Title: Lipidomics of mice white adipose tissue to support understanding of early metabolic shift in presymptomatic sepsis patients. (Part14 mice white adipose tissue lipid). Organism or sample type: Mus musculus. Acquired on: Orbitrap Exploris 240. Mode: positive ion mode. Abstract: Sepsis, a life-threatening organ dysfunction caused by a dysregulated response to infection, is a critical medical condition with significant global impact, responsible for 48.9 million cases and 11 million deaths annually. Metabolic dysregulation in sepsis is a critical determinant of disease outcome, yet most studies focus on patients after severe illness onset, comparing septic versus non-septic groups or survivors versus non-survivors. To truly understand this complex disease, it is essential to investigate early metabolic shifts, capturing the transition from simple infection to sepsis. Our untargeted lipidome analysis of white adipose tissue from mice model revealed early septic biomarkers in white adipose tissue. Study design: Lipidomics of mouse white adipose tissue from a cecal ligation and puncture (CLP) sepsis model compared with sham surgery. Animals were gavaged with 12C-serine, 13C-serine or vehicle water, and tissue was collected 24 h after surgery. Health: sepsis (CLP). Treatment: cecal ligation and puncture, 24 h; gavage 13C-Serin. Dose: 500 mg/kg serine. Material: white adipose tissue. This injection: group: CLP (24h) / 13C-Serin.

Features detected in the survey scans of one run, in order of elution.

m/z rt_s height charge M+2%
1263.325 853 1.2e6 1 80
323.847 853 1.0e6 - -
429.089 853 9.8e5 - -
268.978 853 9.7e5 - -
1068.647 853 9.0e5 - -
1067.644 853 8.0e5 - -
285.010 853 7.6e5 - -
1309.380 853 7.1e5 - -
324.346 853 7.1e5 - -
324.096 853 6.5e5 - -
323.586 853 5.3e5 - -
324.596 853 4.7e5 - -
1150.311 853 4.6e5 1 -
225.043 853 4.2e5 - -
368.425 853 3.9e5 - -
727.527 854 3.4e6 1 15
1294.163 854 3.3e6 1 -
1296.525 854 2.5e6 - -
1281.367 854 2.1e6 1 -
203.086 854 1.9e6 - -
355.070 854 1.8e6 1 -
299.062 854 1.7e6 - -
634.614 854 1.4e6 - -
1296.623 854 1.3e6 - -
1279.343 854 1.1e6 - -
323.597 854 8.0e5 - -
227.450 854 6.1e5 - -
1347.376 854 5.6e5 - -
445.120 854 5.3e5 - -
324.336 854 4.5e5 - -
748.645 854 2.2e6 1 -
732.614 855 1.8e6 1 -
1359.314 855 1.1e6 - -
1356.324 855 6.4e5 - -
1413.377 855 5.8e5 1 -
905.669 855 4.3e5 - -
643.528 855 3.5e5 - -
565.567 856 6.0e5 - -
684.203 856 3.9e5 1 -
1412.383 856 3.4e5 - -
